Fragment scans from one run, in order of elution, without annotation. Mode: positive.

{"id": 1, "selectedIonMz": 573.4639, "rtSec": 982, "peak_list": {"59.0640": 0.19,"88.1114": 0.01,"413.2721": 0.04,"415.2700": 0.05,"440.3768": 0.01,"453.1896": 0.09,"513.1835": 0.02,"556.2880": 0.01,"556.4295": 0.02,"573.4639": 1.00}}

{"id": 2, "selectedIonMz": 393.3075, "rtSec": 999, "peak_list": {"57.0735": 0.03,"71.0875": 0.05,"113.1338": 0.03,"121.0313": 0.03,"149.0239": 1.00,"150.0269": 0.96,"151.0285": 0.61,"167.0343": 0.10,"168.0368": 0.12,"169.0392": 0.08,"262.1589": 0.02,"263.1530": 0.03,"272.9576": 0.03,"280.1635": 0.08,"281.1662": 0.10,"297.9194": 0.03,"315.9268": 0.02,"332.9646": 0.02}}

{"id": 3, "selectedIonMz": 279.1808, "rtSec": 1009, "peak_list": {"54.9890": 0.03,"88.1137": 0.13,"98.9767": 1.00,"149.0237": 0.43,"158.0141": 0.03,"158.9965": 0.46,"159.0330": 0.60,"173.0520": 0.02,"177.0428": 0.02,"201.0466": 0.22,"205.0873": 0.05,"219.0168": 0.03,"219.0544": 0.24,"219.0904": 0.17}}

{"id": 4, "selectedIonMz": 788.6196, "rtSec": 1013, "peak_list": {"184.0733": 0.13,"603.5338": 0.14,"788.6114": 1.00}}

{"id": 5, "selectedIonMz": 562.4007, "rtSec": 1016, "peak_list": {"88.1134": 0.19,"102.1246": 0.01,"102.1289": 0.01,"502.1211": 0.04,"504.1979": 0.02,"562.4014": 1.00}}

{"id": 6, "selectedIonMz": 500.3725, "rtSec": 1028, "peak_list": {"88.1134": 0.11,"102.1277": 0.17,"213.1227": 0.03,"357.1238": 0.03,"374.9647": 0.11,"374.9802": 0.13,"382.1834": 0.06,"399.1819": 0.04,"415.1067": 0.04,"440.0221": 0.03,"440.0368": 0.05,"440.1612": 0.05,"441.0826": 0.05,"458.2766": 0.02,"465.2447": 0.03,"465.2630": 0.03,"465.2786": 0.09,"483.3193": 0.05,"483.3528": 0.08,"483.4326": 0.06,"483.4713": 0.02,"500.3727": 1.00}}

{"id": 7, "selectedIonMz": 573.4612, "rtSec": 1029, "peak_list": {"59.0632": 0.32,"356.2895": 0.05,"409.2240": 0.01,"413.2638": 0.22,"415.2563": 0.04,"440.3679": 0.05,"453.1620": 0.05,"453.1904": 0.12,"455.2345": 0.05,"488.9940": 0.03,"490.2370": 0.03,"490.2636": 0.04,"513.1251": 0.01,"513.1731": 0.04,"513.2162": 0.07,"513.2495": 0.05,"513.2770": 0.05,"520.3794": 0.04,"538.3448": 0.07,"555.3005": 0.01,"556.2838": 0.06,"573.4677": 1.00}}

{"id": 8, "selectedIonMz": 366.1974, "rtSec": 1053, "peak_list": {"88.1132": 0.48,"201.0464": 0.10,"263.0159": 0.02,"279.0930": 1.00,"366.1966": 0.37}}

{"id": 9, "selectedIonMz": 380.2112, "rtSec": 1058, "peak_list": {"60.0842": 0.09,"88.1141": 0.16,"98.9798": 0.09,"102.1287": 1.00,"195.1260": 0.09,"201.0470": 0.11,"234.8961": 0.09,"251.0470": 0.13,"256.9650": 0.07,"259.9402": 0.49,"259.9918": 0.09,"279.0944": 0.86,"285.9499": 0.13,"293.1599": 0.10,"294.9364": 0.10,"301.8912": 0.07,"319.8807": 0.18,"320.0081": 0.07,"338.9619": 0.12,"362.9353": 0.08,"363.2903": 0.09,"363.3197": 0.08}}

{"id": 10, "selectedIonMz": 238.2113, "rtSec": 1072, "peak_list": {"84.0823": 0.03,"88.1134": 1.00,"89.1174": 0.04,"136.9233": 0.02,"154.0965": 0.03,"196.1075": 0.03,"196.1441": 0.06,"221.1483": 0.04,"238.2114": 0.26}}

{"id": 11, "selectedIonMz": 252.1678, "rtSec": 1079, "peak_list": {"84.0847": 0.09,"88.1153": 0.23,"101.0579": 0.05,"101.0657": 0.10,"102.1287": 1.00,"103.1346": 0.07,"109.0400": 0.20,"126.0681": 0.38,"149.0266": 0.08,"150.0301": 0.11,"151.0504": 0.13,"151.0866": 0.28,"168.0764": 0.06,"168.1167": 0.48,"169.0973": 0.21,"210.0819": 0.06,"210.1256": 0.21,"210.1611": 0.48,"235.1043": 0.05,"235.1180": 0.24,"235.1672": 0.80,"235.2032": 0.06}}

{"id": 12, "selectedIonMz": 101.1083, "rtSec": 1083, "peak_list": {"55.0565": 0.08,"56.0607": 0.12,"59.0645": 0.37,"84.0926": 0.16,"101.1109": 1.00}}

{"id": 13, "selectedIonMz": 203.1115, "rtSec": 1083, "peak_list": {"82.9979": 0.76,"101.0089": 0.47,"119.0222": 0.10,"123.0755": 0.08,"143.0171": 0.22,"143.0348": 0.06,"143.0565": 1.00,"162.0330": 0.06}}

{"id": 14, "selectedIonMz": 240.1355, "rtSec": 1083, "peak_list": {"84.0815": 0.12,"85.0424": 0.36,"114.0320": 0.07,"127.0893": 0.99,"149.0267": 0.08,"153.1037": 0.05,"180.1239": 0.09,"195.1219": 0.09,"223.1126": 0.10,"223.1215": 0.03,"240.1330": 1.00}}

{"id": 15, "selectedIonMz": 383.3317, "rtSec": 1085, "peak_list": {"88.1122": 0.03,"112.9184": 0.03,"130.9334": 0.12,"172.9804": 0.04,"174.9207": 0.07,"174.9396": 0.02,"190.9885": 0.03,"216.9648": 0.02,"218.9130": 0.05,"218.9503": 0.06,"240.1392": 0.02,"256.9680": 0.06,"256.9996": 0.03,"262.9045": 0.04,"278.9722": 0.06,"279.0771": 0.03,"322.9698": 0.02,"322.9900": 0.17,"323.0901": 0.02,"339.0111": 0.03,"339.0365": 0.02,"383.3319": 1.00}}

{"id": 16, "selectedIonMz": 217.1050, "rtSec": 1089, "peak_list": {"54.9870": 0.08,"71.9545": 0.02,"88.1177": 0.02,"98.9764": 0.61,"111.0450": 0.05,"114.9231": 0.06,"127.0503": 0.01,"157.0156": 0.52,"157.9717": 0.01,"158.0214": 0.04,"173.0870": 0.05,"200.0925": 0.03,"200.1395": 0.05,"217.1067": 1.00}}

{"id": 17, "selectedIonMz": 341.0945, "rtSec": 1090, "peak_list": {"98.9754": 0.01,"100.9715": 0.02,"102.1286": 0.01,"132.9381": 0.02,"152.0620": 0.06,"153.0777": 0.02,"158.9018": 0.02,"165.0720": 0.02,"214.9583": 0.03,"215.0266": 0.03,"218.9111": 0.02,"218.9613": 0.02,"220.9429": 0.05,"228.1075": 0.08,"229.0315": 0.03,"229.0411": 0.02,"236.9681": 0.03,"254.1810": 0.05,"265.0612": 0.01,"296.8711": 0.03,"299.1651": 0.02,"341.0908": 1.00}}

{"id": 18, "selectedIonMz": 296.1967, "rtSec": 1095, "peak_list": {"59.0588": 0.16,"84.0832": 0.11,"85.0336": 0.13,"88.1138": 0.23,"101.0594": 0.14,"149.0229": 0.48,"166.0106": 0.20,"175.1270": 0.25,"195.0731": 0.12,"195.1033": 0.15,"195.1462": 0.12,"205.0862": 0.29,"209.1340": 0.15,"209.1654": 0.12,"212.1316": 0.12,"213.1529": 0.17,"236.1400": 0.18,"252.1666": 0.11,"254.1603": 0.18,"279.1511": 0.28,"279.1776": 0.46,"296.2010": 1.00}}

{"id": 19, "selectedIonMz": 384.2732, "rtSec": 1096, "peak_list": {"57.0708": 0.29,"88.1169": 0.60,"102.1292": 0.25,"130.9320": 0.32,"172.9774": 0.31,"175.9162": 0.33,"214.1649": 0.30,"217.9638": 0.40,"219.9042": 0.20,"227.1267": 0.23,"235.9730": 0.47,"236.9311": 0.26,"238.9125": 0.31,"255.1208": 0.58,"259.9652": 0.22,"288.9353": 0.63,"297.2271": 0.41,"322.9952": 0.42,"323.9871": 1.00,"324.0477": 0.24,"340.0123": 0.43,"367.2729": 0.19}}

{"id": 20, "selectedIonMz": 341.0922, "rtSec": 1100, "peak_list": {"88.1103": 0.03,"98.9773": 0.07,"149.1289": 0.01,"152.0559": 0.03,"152.0673": 0.02,"165.0677": 0.09,"174.9730": 0.02,"176.9140": 0.03,"214.9482": 0.12,"220.9297": 0.03,"220.9394": 0.04,"229.0377": 0.03,"236.9305": 0.06,"258.9589": 0.06,"280.9276": 0.04,"280.9855": 0.03,"296.8819": 0.02,"296.9597": 0.07,"323.0014": 0.04,"323.2120": 0.02,"324.2100": 0.02,"341.0935": 1.00}}

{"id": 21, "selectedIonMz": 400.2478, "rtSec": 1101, "peak_list": {"74.0954": 0.04,"88.1133": 1.00,"89.0621": 0.03,"100.1159": 0.03,"121.0628": 0.20,"133.0845": 0.04,"165.0896": 0.08,"192.8764": 0.03,"192.9430": 0.03,"217.9322": 0.03,"219.9208": 0.04,"256.9620": 0.17,"257.9643": 0.12,"271.1535": 0.36,"279.9360": 0.05,"298.9538": 0.03,"338.9661": 0.13,"339.9695": 0.42,"340.0045": 0.06,"365.3425": 0.02,"383.1851": 0.12,"383.2759": 0.41}}

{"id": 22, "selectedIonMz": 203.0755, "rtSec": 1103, "peak_list": {"82.9993": 0.95,"101.0098": 0.73,"101.0317": 0.03,"101.9538": 0.03,"101.9592": 0.04,"101.9705": 0.02,"102.0908": 0.02,"111.0040": 0.06,"143.0205": 0.21,"143.0337": 0.07,"143.0555": 1.00,"161.0673": 0.06,"161.0896": 0.11,"161.9709": 0.05,"185.0857": 0.02,"203.0728": 0.14}}

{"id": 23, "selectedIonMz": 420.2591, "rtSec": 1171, "peak_list": {"88.1130": 0.29,"149.0222": 0.12,"150.0285": 0.05,"154.9324": 0.03,"214.9518": 0.18,"253.9378": 0.04,"255.9790": 0.36,"255.9943": 0.06,"281.0162": 0.07,"297.0006": 0.07,"297.0180": 0.12,"299.9209": 0.14,"313.0049": 0.81,"323.0064": 0.05,"325.0401": 1.00,"337.1450": 0.05,"337.2067": 0.25,"343.0417": 0.23,"355.0847": 0.20,"360.0332": 0.21,"385.3412": 0.12,"403.1493": 0.30}}

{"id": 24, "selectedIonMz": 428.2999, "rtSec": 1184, "peak_list": {"60.0855": 0.01,"88.1140": 0.41,"100.1139": 0.20,"102.1285": 0.43,"121.0713": 0.01,"165.0922": 0.03,"271.1555": 0.30,"299.1431": 0.02,"299.1736": 0.03,"323.9637": 0.02,"383.2723": 0.01,"428.3031": 1.00}}

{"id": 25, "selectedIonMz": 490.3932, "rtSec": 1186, "peak_list": {"83.0842": 0.03,"88.1132": 0.06,"100.1142": 0.44,"102.1307": 0.01,"473.1415": 0.08,"490.3879": 1.00}}

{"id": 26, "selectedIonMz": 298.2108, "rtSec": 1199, "peak_list": {"84.0822": 0.06,"88.1152": 0.08,"98.9762": 0.15,"102.1292": 0.14,"127.0857": 0.04,"136.9224": 0.05,"152.9284": 0.06,"154.9335": 0.05,"155.0818": 0.03,"177.9492": 0.08,"196.9165": 0.54,"196.9721": 0.04,"196.9872": 0.07,"197.1266": 0.07,"211.1575": 0.13,"214.9529": 0.06,"256.1519": 0.04,"256.9645": 1.00,"281.1535": 0.11,"281.2427": 0.09,"282.0547": 0.04,"298.2137": 0.45}}

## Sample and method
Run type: pooled QC
Data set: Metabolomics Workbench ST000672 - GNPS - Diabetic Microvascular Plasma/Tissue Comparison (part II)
